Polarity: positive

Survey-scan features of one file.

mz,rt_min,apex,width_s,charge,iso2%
110.024,10.72,3.3e1,8,-,-
130.012,10.72,1.5e1,8,-,-
169.976,10.72,1.3e1,7,-,-
111.988,10.73,1.6e1,3,-,-
139.991,10.74,3.3e1,10,-,-
143.965,10.74,2.3e1,5,-,-
139.989,10.75,2.8e1,7,-,-
111.523,10.75,1.6e1,5,-,-
113.021,10.76,1.2e1,4,-,-
521.247,10.76,3.3e1,4,-,-
1046.462,10.77,1.4e1,4,-,-
186.963,10.78,3.6e1,4,-,-
115.969,10.78,2.2e1,12,-,-
128.956,10.81,3.7e1,14,-,-
158.004,10.81,3.2e1,13,-,-
520.236,10.82,7.3e1,7,-,-
141.960,10.82,3.1e1,3,-,-
100.513,10.82,2.8e1,31,-,-
110.020,10.82,2.5e1,4,-,-
111.985,10.86,1.9e1,6,-,-
112.521,10.87,1.3e1,14,-,-
113.019,10.88,1.6e1,4,-,-
1017.454,10.88,1.6e1,4,1,-
130.011,10.88,1.3e1,3,-,-
115.968,10.89,1.9e1,9,-,-
113.023,10.89,1.6e1,5,-,-
186.962,10.90,2.8e1,5,-,-
143.961,10.92,2.0e1,6,-,-
351.131,10.93,2.8e1,3,-,-
154.991,10.93,1.7e1,5,-,-
184.985,10.93,2.4e1,6,-,-
115.973,10.94,2.0e1,5,-,-
143.966,10.95,2.2e1,5,-,-
141.962,10.96,4.6e1,15,-,-
158.004,10.97,2.7e1,15,-,-
140.999,10.98,1.5e1,6,-,-
112.520,10.98,1.2e1,5,-,-
158.963,10.99,6.5e1,14,-,-
577.243,11.01,4.9e1,7,1,-
839.434,11.01,1.3e1,12,-,-
130.975,11.02,2.7e1,6,-,-
317.197,11.02,1.5e1,3,-,-
331.123,11.02,1.4e1,4,-,-
1016.436,11.03,2.8e1,6,-,-
355.271,11.03,2.7e1,9,-,-
701.324,11.04,6.0e1,9,-,-
696.371,11.04,2.2e1,6,-,-
430.866,11.08,1.6e1,3,-,-
115.969,11.09,2.8e1,7,-,-
732.254,11.09,1.2e1,4,-,-
184.981,11.09,2.2e1,6,-,-
111.523,11.09,2.2e1,20,-,-
141.990,11.10,1.5e1,5,-,-
368.131,11.11,1.9e1,5,-,-
470.218,11.12,1.3e1,6,-,-
113.018,11.15,1.4e1,11,-,-
982.457,11.17,4.4e1,5,-,-
469.208,11.17,4.3e1,10,-,-
494.298,11.17,1.9e1,2,-,-
558.141,11.18,3.1e1,3,-,-
130.009,11.18,1.5e1,5,-,-
100.017,11.18,1.2e1,7,-,-
128.951,11.19,2.0e1,4,-,-
542.288,11.21,6.4e1,6,1,-
452.214,11.22,6.5e1,8,-,-
240.092,11.22,2.3e1,4,-,-
603.225,11.22,1.7e1,5,-,-
287.620,11.23,2.0e1,6,-,-
130.014,11.23,1.5e1,4,-,-
955.493,11.24,1.4e1,8,-,-
139.990,11.25,3.8e1,26,-,-
412.192,11.25,3.4e1,7,-,-
184.988,11.25,2.6e1,6,-,-
562.241,11.25,2.0e1,4,-,-
597.270,11.25,1.7e1,4,-,-
158.964,11.26,6.3e1,5,-,-
632.162,11.26,3.7e1,5,-,-
130.973,11.26,2.1e1,11,-,-
1014.720,11.26,1.7e1,4,-,-
154.987,11.26,1.6e1,3,-,-
500.244,11.26,3.3e1,7,-,-
241.881,11.27,1.3e1,5,-,-
1014.961,11.28,1.4e1,7,-,-
498.279,11.30,4.5e1,9,-,-
143.961,11.30,1.6e1,5,-,-
525.231,11.30,1.4e1,5,-,-
1352.587,11.30,1.3e1,4,-,-
561.230,11.31,5.0e1,9,-,-
544.242,11.31,3.0e1,4,-,-
511.222,11.31,3.9e1,5,-,-
553.229,11.31,2.7e1,6,-,-
534.289,11.31,1.4e1,4,-,-
560.339,11.32,7.0e1,4,-,-
1051.529,11.32,6.0e1,5,1,-
561.237,11.32,5.1e1,7,-,-
632.154,11.32,4.5e1,6,-,-
568.193,11.32,4.5e1,8,-,-
633.160,11.33,6.3e1,8,-,-
337.260,11.33,6.3e1,5,-,-
637.151,11.33,4.6e1,10,-,-
